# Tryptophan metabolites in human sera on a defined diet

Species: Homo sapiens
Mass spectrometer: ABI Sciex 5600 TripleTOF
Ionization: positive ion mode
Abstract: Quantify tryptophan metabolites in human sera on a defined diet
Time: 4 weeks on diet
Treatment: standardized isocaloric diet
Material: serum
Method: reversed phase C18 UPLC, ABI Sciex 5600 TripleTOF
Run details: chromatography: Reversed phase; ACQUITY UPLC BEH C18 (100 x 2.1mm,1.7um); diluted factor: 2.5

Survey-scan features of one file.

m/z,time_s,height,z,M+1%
128.980,495,1.0e2,-,-
171.014,495,7.8e1,-,-
125.997,495,6.7e1,-,-
71.934,497,2.1e2,-,-
158.017,497,1.0e2,-,-
110.018,497,1.0e2,-,-
257.202,497,7.0e1,-,-
371.145,499,3.9e2,-,-
213.132,499,3.2e2,-,-
156.980,499,2.9e2,-,-
271.293,499,1.9e2,-,-
144.008,499,1.0e2,-,-
179.087,499,7.7e1,-,-
101.948,499,5.8e1,-,-
266.202,501,3.0e2,-,-
219.121,501,2.9e2,-,-
449.325,501,2.4e2,-,-
93.077,501,2.3e2,-,-
95.093,501,2.1e2,-,-
236.193,501,1.5e2,-,-
167.933,501,1.3e2,-,-
187.078,501,1.3e2,-,-
139.999,501,1.0e2,-,-
158.134,501,9.9e1,-,-
87.949,501,7.6e1,-,-
154.980,501,7.0e1,-,-
180.083,501,6.1e1,-,-
85.000,501,6.0e1,-,-
239.263,501,5.9e1,-,-
249.135,504,5.7e2,-,-
209.138,504,3.5e2,-,-
238.206,504,3.3e2,-,-
256.217,504,2.9e2,-,-
293.168,504,1.8e2,-,-
295.183,504,1.7e2,-,-
136.124,504,1.7e2,-,-
172.149,504,1.6e2,-,-
221.176,504,1.6e2,-,-
104.016,504,1.4e2,-,-
142.979,504,1.4e2,-,-
130.097,504,1.3e2,-,-
111.089,504,1.3e2,-,-
309.163,504,1.2e2,-,-
201.131,504,1.2e2,-,-
300.177,504,1.1e2,-,-
110.069,504,1.1e2,-,-
210.139,504,1.1e2,-,-
152.083,504,1.1e2,-,-
235.159,504,1.0e2,-,-
270.308,504,1.0e2,-,-
155.017,504,9.6e1,-,-
138.990,504,9.1e1,-,-
101.972,504,8.9e1,-,-
205.143,504,8.0e1,-,-
115.949,504,7.4e1,-,-
118.948,504,6.4e1,-,-
121.074,504,5.2e1,-,-
191.125,506,2.3e2,-,-
309.260,506,1.2e2,-,-
123.065,506,1.0e2,-,-
157.101,506,9.5e1,-,-
113.044,506,6.4e1,-,-
358.242,506,4.9e1,-,-
251.153,511,2.9e2,-,-
139.088,511,1.0e2,-,-
185.109,511,6.6e1,-,-
56.015,511,5.1e1,-,-
125.071,513,5.2e2,-,-
237.172,513,1.4e2,-,-
115.084,513,1.0e2,-,-
244.178,513,6.3e1,-,-
328.217,515,2.9e2,-,-
97.071,515,1.2e2,-,-
234.007,515,1.2e2,-,-
265.169,515,6.8e1,-,-
208.002,518,5.6e2,-,-
259.970,518,5.3e2,-,-
206.031,518,3.8e2,-,-
247.062,518,3.4e2,-,-
252.043,518,2.5e2,-,-
279.123,518,2.2e2,-,-
91.061,518,2.0e2,-,-
145.967,518,1.4e2,-,-
109.072,518,1.4e2,-,-
305.189,518,1.1e2,-,-
253.207,518,8.9e1,-,-
135.092,520,6.3e2,-,-
341.130,520,6.3e2,-,-
193.141,520,5.1e2,-,-
233.100,520,1.8e2,-,-
79.059,520,1.3e2,-,-
177.144,522,1.3e2,-,-
207.120,522,1.0e2,-,-
178.139,522,5.1e1,-,-
203.125,524,1.3e2,-,-
227.151,524,9.3e1,-,-
225.133,527,5.5e2,-,-
139.123,527,4.0e2,-,-
153.104,529,6.2e2,-,-
305.102,529,6.0e2,-,-
107.093,529,5.2e2,-,-
143.119,529,3.9e2,-,-
359.142,529,1.9e2,-,-
371.353,529,9.4e1,-,-
353.291,529,8.5e1,-,-
311.180,529,5.7e1,-,-
293.166,531,2.0e2,-,-
301.182,531,1.6e2,-,-
204.121,531,1.5e2,-,-
327.114,531,1.4e2,-,-
155.096,531,1.3e2,-,-
267.188,531,1.2e2,-,-
239.152,531,1.1e2,-,-
199.188,531,1.0e2,-,-
158.131,531,7.9e1,-,-
172.116,531,7.8e1,-,-
144.115,531,7.1e1,-,-
117.944,534,5.9e2,-,-
277.171,534,3.5e2,-,-
179.123,534,3.2e2,-,-
151.124,534,2.6e2,-,-
197.136,534,2.6e2,-,-
237.134,534,2.5e2,-,-
255.184,534,2.5e2,-,-
133.111,534,1.7e2,-,-
161.112,534,7.3e1,-,-
141.103,534,6.9e1,-,-
158.096,534,6.8e1,-,-
125.977,534,6.6e1,-,-
163.089,534,6.6e1,-,-
209.137,536,5.4e2,-,-
419.310,536,3.8e2,-,-
115.974,536,3.7e2,-,-
145.943,536,3.7e2,-,-
353.356,536,3.5e2,-,-
190.951,536,3.2e2,-,-
169.138,536,3.0e2,-,-
114.980,536,3.0e2,-,-
391.328,536,2.6e2,-,-
215.148,536,2.3e2,-,-
237.171,536,2.2e2,-,-
156.980,536,2.1e2,-,-
194.135,536,1.9e2,-,-
116.983,536,1.9e2,-,-
172.994,536,1.8e2,-,-
94.973,536,1.8e2,-,-
175.993,536,1.7e2,-,-
282.199,536,1.2e2,-,-
158.170,536,1.2e2,-,-
90.954,536,1.2e2,-,-
169.101,536,1.2e2,-,-
239.188,536,1.1e2,-,-
115.950,536,1.0e2,-,-
158.016,536,9.3e1,-,-
181.106,536,8.7e1,-,-
131.976,536,8.0e1,-,-
355.145,536,7.0e1,-,-
171.096,536,6.4e1,-,-
71.934,538,2.0e2,-,-
69.049,538,1.9e2,-,-
72.941,538,1.6e2,-,-
84.003,538,1.6e2,-,-
297.200,538,1.5e2,-,-
397.324,538,1.5e2,-,-
90.514,538,1.1e2,-,-
126.067,538,8.7e1,-,-
82.019,538,5.1e1,-,-
186.974,541,3.1e2,-,-
151.087,541,2.8e2,-,-
87.952,541,2.7e2,-,-
279.186,541,2.7e2,-,-
241.277,541,2.6e2,-,-
123.128,541,2.3e2,-,-
383.339,541,2.2e2,-,-
339.217,541,2.1e2,-,-
239.110,541,2.0e2,-,-
195.119,541,2.0e2,-,-
167.089,541,1.4e2,-,-
138.990,541,1.3e2,-,-
309.199,541,1.3e2,-,-
104.078,541,9.5e1,-,-
81.943,541,9.3e1,-,-
144.010,541,8.9e1,-,-
113.116,541,8.9e1,-,-
84.951,541,8.6e1,-,-
171.014,541,7.3e1,-,-
109.037,541,3.9e1,-,-
95.093,543,3.8e2,-,-
137.145,543,2.5e2,-,-
81.074,543,2.5e2,-,-
121.112,543,2.4e2,-,-
118.132,543,1.8e2,-,-
55.937,543,1.7e2,-,-
105.078,543,1.1e2,-,-
284.147,543,1.1e2,-,-
128.979,543,1.0e2,-,-
181.102,543,8.8e1,-,-
220.134,545,6.0e2,-,-
208.963,545,5.4e2,-,-
85.071,545,5.0e2,-,-
